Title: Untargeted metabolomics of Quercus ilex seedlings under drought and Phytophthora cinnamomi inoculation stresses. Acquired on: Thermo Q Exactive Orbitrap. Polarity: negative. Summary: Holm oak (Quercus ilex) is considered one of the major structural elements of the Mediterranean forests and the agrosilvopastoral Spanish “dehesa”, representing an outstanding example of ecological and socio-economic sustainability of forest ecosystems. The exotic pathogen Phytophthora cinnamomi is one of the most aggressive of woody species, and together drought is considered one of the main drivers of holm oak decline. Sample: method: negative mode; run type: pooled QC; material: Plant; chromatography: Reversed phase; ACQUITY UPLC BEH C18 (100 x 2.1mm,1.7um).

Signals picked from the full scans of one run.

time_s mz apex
30 113.024 3.3e7
30 242.052 3.2e7
30 423.081 2.5e7
30 182.997 2.3e7
30 119.035 2.1e7
30 124.991 2.0e7
30 143.035 1.8e7
30 411.094 1.7e7
30 335.029 1.6e7
30 387.114 1.5e7
30 209.067 4.5e8
30 371.119 2.6e8
30 179.056 2.4e8
30 379.105 9.6e7
30 135.030 8.7e7
30 161.045 6.3e7
30 89.024 4.7e7
30 357.104 4.2e7
30 101.024 2.9e7
30 378.109 2.7e7
30 327.093 2.6e7
30 129.019 2.1e7
30 262.057 1.9e7
30 439.075 1.9e7
30 364.093 1.3e7
30 131.035 1.3e7
30 267.072 5.7e7
30 365.089 4.3e7
30 221.030 2.3e7
30 517.177 1.4e7
30 254.052 1.1e7
30 152.986 1.0e7
31 191.056 3.2e9
31 383.119 1.6e9
31 391.105 5.0e8
31 289.033 1.7e8
31 390.109 1.2e8
31 205.035 6.5e7
31 533.172 3.3e7
31 82.954 2.2e7
31 275.017 2.0e7
31 459.135 2.0e7
31 481.062 2.8e7
31 305.049 1.5e7
31 203.020 1.2e7
31 325.077 1.1e7
31 147.030 1.0e7
32 333.063 8.2e7
32 317.064 6.5e7
32 115.004 4.3e7
32 149.045 2.4e7
32 173.009 2.1e7
32 332.067 2.0e7
32 113.024 1.6e7
32 349.094 1.0e7
32 289.024 4.8e7
32 290.981 9.4e6
33 96.969 1.6e7
33 191.020 5.1e8
33 115.004 4.4e7
33 391.069 2.0e7
33 111.009 1.8e7
33 133.014 5.9e8
33 125.001 2.7e7
35 219.051 9.6e6
35 275.022 2.5e7
36 96.969 4.8e7
37 481.062 1.9e7
38 96.970 5.4e7
38 226.978 1.6e7
38 112.986 6.0e8
39 113.989 1.3e7
41 96.970 6.2e7
44 128.035 5.1e7
44 251.077 1.0e7
44 112.986 3.1e8
46 96.970 5.9e7
46 128.035 5.9e7
47 117.019 4.2e7
49 117.019 4.6e7
51 96.970 6.6e7
51 96.970 6.8e7
54 194.946 1.1e7
61 96.970 7.1e7
63 112.986 2.8e8
63 169.014 5.8e7
63 283.007 1.4e7
66 96.970 6.9e7
71 112.986 2.8e8
73 96.970 6.9e7
74 112.986 2.9e8
75 169.014 5.9e7
79 96.970 6.5e7
81 112.985 2.7e8
84 96.970 6.9e7
85 112.985 2.8e8
86 96.970 6.7e7
91 96.970 6.5e7
94 96.970 6.8e7
98 112.985 2.7e8
100 112.986 2.7e8
101 96.970 6.3e7
105 112.986 2.4e8
109 96.970 5.6e7
110 116.928 1.7e7
114 96.970 5.9e7
117 112.986 2.6e8
121 112.986 2.5e8
123 96.970 6.6e7
124 112.985 2.9e8
128 96.970 6.5e7
131 112.986 2.9e8
132 112.986 3.1e8
132 96.970 6.3e7
139 112.986 3.2e8
139 96.970 6.3e7
145 466.028 1.8e7
146 112.986 2.9e8
150 112.986 2.7e8
150 96.970 5.0e7
153 112.986 2.6e8
158 343.067 1.5e7
160 96.970 4.0e7
161 527.065 1.6e7
163 96.970 4.9e7
166 96.970 4.4e7
166 305.067 6.9e7
166 403.044 1.2e7
169 112.986 2.9e8
169 96.970 5.2e7
169 421.135 9.2e6
171 593.130 2.2e7
172 96.970 5.2e7
175 96.970 5.7e7
176 112.985 2.9e8
180 96.970 5.7e7
182 112.985 3.0e8
182 96.970 6.3e7
186 112.985 2.7e8
186 96.970 5.9e7
189 96.970 5.0e7
191 112.985 2.6e8
196 112.986 2.8e8
196 325.056 9.1e6
197 301.056 1.4e7
199 96.970 4.5e7
200 686.065 1.2e7
200 153.056 1.1e7
201 112.986 2.7e8
202 112.986 2.9e8
205 96.970 3.2e7
205 112.986 2.6e8
206 783.069 1.4e7
209 435.093 1.2e7
209 751.151 1.2e7
210 96.970 2.6e7
210 463.088 1.4e7
210 602.063 1.4e8
213 112.985 2.6e8
216 112.985 2.8e8
221 112.985 2.3e8
221 96.969 2.7e7
222 153.019 1.1e7
224 675.112 1.7e7
225 577.135 2.4e8
228 865.199 2.7e7
229 447.114 1.1e7
229 285.062 3.7e7
229 112.985 2.4e8
231 603.070 1.8e7
231 112.985 2.4e8
233 112.985 2.6e8
233 96.970 3.4e7
233 161.082 1.0e7
237 865.198 1.4e7
238 602.063 5.2e7
239 112.985 2.6e8
239 357.059 2.0e7
241 404.068 1.6e7
241 137.024 1.5e7
241 335.077 8.0e7
242 289.072 1.6e9
242 403.064 8.7e7
242 116.928 1.9e7
242 137.024 1.8e7
242 579.151 5.0e8
242 387.049 1.3e8
242 325.048 7.1e7
242 577.135 1.6e7
242 352.067 9.9e6
242 287.056 2.1e7
243 627.172 1.7e7
243 337.093 8.3e7
246 112.986 2.3e8
248 405.050 1.4e7
248 96.970 2.6e7
251 576.127 9.5e6
251 112.985 2.5e8
253 577.135 3.3e7
253 401.109 2.4e7
